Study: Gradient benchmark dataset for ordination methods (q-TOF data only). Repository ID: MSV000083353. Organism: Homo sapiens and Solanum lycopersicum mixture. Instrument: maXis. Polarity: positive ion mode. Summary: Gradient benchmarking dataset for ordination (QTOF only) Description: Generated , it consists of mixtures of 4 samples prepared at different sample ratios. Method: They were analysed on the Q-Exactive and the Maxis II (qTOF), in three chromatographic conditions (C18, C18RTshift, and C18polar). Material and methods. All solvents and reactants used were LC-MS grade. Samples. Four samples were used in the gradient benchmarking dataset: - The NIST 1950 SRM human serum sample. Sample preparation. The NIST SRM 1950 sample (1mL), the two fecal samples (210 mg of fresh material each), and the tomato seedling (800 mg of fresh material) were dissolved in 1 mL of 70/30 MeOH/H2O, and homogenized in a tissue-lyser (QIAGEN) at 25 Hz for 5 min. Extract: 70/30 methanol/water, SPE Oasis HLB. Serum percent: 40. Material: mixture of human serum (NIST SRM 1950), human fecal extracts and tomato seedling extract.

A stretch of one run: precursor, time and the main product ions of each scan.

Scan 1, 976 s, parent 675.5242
(93.069 | 0.044), (133.095 | 0.040), (177.058 | 0.041), (249.178 | 0.040),
(277.246 | 0.061), (278.261 | 0.054), (294.268 | 0.042), (295.262 | 0.057),
(317.277 | 0.046), (321.239 | 0.135), (322.248 | 0.054), (326.066 | 0.048),
(329.158 | 0.040), (333.166 | 0.046), (367.208 | 0.049), (377.267 | 1.000),
(378.265 | 0.251), (379.268 | 0.040), (383.757 | 0.042), (401.264 | 0.070),
(489.375 | 0.049), (573.491 | 0.046), (574.215 | 0.052), (575.494 | 0.048),
(615.470 | 0.057), (672.527 | 0.109), (673.534 | 0.065), (675.517 | 0.343)

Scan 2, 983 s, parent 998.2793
(167.057 | 0.192), (221.087 | 0.093), (223.065 | 0.155), (225.042 | 0.151),
(281.050 | 0.117), (285.012 | 0.366), (297.075 | 0.126), (299.063 | 0.345),
(300.066 | 0.222), (301.063 | 0.147), (341.022 | 0.129), (344.981 | 0.084),
(355.070 | 1.000), (356.070 | 0.359), (357.068 | 0.338), (359.031 | 0.521),
(360.022 | 0.142), (361.031 | 0.103), (371.059 | 0.081), (371.102 | 0.312),
(372.096 | 0.178), (373.103 | 0.129), (415.042 | 0.084), (429.087 | 0.414),
(430.094 | 0.119), (431.098 | 0.100), (445.117 | 0.094), (446.117 | 0.143)

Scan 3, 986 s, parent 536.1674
(147.070 | 0.072), (149.043 | 0.127), (167.058 | 0.164), (225.044 | 0.074),
(239.093 | 0.080), (251.125 | 0.075), (265.106 | 0.077), (277.140 | 0.096),
(281.055 | 0.134), (281.296 | 0.203), (282.280 | 1.000), (283.038 | 0.088),
(283.289 | 0.182), (299.024 | 0.093), (299.065 | 0.723), (299.309 | 0.169),
(300.063 | 0.182), (302.058 | 0.067), (336.801 | 0.120), (343.827 | 0.074),
(344.981 | 0.258), (345.965 | 0.096), (359.028 | 0.194), (360.026 | 0.092),
(363.788 | 0.093), (415.041 | 0.075), (426.803 | 0.073), (520.507 | 0.093)

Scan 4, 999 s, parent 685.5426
(109.102 | 0.178), (169.027 | 0.115), (175.148 | 0.078), (239.239 | 0.091),
(240.237 | 0.066), (245.226 | 0.065), (247.210 | 0.079), (261.226 | 0.067),
(263.236 | 0.204), (311.256 | 0.087), (313.269 | 0.087), (319.263 | 0.074),
(323.265 | 0.127), (337.280 | 0.098), (353.194 | 0.078), (362.323 | 0.074),
(385.268 | 0.231), (403.282 | 0.116), (410.191 | 0.067), (571.465 | 0.082),
(573.497 | 0.191), (574.486 | 0.204), (575.510 | 0.483), (576.511 | 0.133),
(682.507 | 0.067), (682.543 | 0.076), (683.527 | 0.080), (685.536 | 1.000)

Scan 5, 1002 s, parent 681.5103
(95.050 | 0.033), (141.126 | 0.035), (145.103 | 0.058), (153.091 | 0.048),
(163.149 | 0.053), (165.089 | 0.036), (166.175 | 0.041), (171.030 | 0.034),
(191.140 | 0.035), (193.059 | 0.042), (211.060 | 0.052), (254.061 | 0.040),
(259.203 | 0.059), (267.119 | 0.044), (304.269 | 0.038), (314.160 | 0.037),
(317.252 | 0.050), (329.153 | 0.034), (363.174 | 0.033), (381.200 | 0.042),
(401.206 | 0.042), (401.268 | 1.000), (402.267 | 0.203), (403.279 | 0.076),
(551.331 | 0.054), (573.495 | 0.034), (666.214 | 0.034), (681.512 | 0.631)
